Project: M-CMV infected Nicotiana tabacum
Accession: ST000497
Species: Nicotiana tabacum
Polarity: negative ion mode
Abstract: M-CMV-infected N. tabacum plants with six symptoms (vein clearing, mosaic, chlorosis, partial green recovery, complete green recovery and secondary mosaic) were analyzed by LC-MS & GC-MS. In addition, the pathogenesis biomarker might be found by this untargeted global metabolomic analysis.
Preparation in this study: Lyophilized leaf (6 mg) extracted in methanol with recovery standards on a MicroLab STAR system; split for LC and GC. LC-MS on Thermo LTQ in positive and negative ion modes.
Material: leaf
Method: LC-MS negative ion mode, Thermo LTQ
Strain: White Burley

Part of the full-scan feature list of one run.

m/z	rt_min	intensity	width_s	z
373.2	2.21	7.5e2	3	-
287.1	2.21	7.0e2	6	-
423.1	2.22	1.2e3	2	-
311.1	2.22	8.3e2	7	-
493.2	2.22	8.3e2	10	-
546.8	2.22	7.6e2	1	-
430.4	2.22	7.3e2	6	-
393.2	2.23	1.0e3	2	-
411.2	2.24	1.7e3	2	-
357.2	2.25	1.4e3	2	-
259.0	2.25	8.6e2	5	-
220.4	2.25	8.1e2	4	-
288.3	2.25	1.1e3	6	-
585.4	2.25	6.9e2	2	-
288.9	2.26	3.5e3	2	-
389.2	2.26	2.4e3	2	-
251.0	2.26	2.0e3	2	-
384.8	2.26	9.1e2	2	-
619.4	2.26	9.0e2	2	-
98.1	2.27	3.3e3	30	-
86.3	2.27	1.9e3	12	-
417.3	2.27	1.8e3	2	-
461.3	2.27	1.7e3	3	-
263.1	2.27	1.0e3	2	-
308.2	2.27	8.6e2	3	-
536.4	2.28	1.4e3	3	-
680.0	2.28	9.6e2	4	-
368.0	2.29	5.5e3	3	-
503.2	2.29	8.7e2	4	-
270.2	2.29	8.4e2	5	-
258.5	2.29	8.3e2	6	-
434.3	2.29	6.9e2	6	-
409.3	2.29	6.7e2	8	-
407.3	2.30	2.0e3	2	1
314.6	2.30	9.1e2	7	-
429.4	2.30	7.3e2	3	-
337.1	2.30	4.2e3	2	1
398.7	2.30	1.5e3	2	-
253.2	2.30	1.2e3	23	-
268.1	2.30	8.3e2	3	-
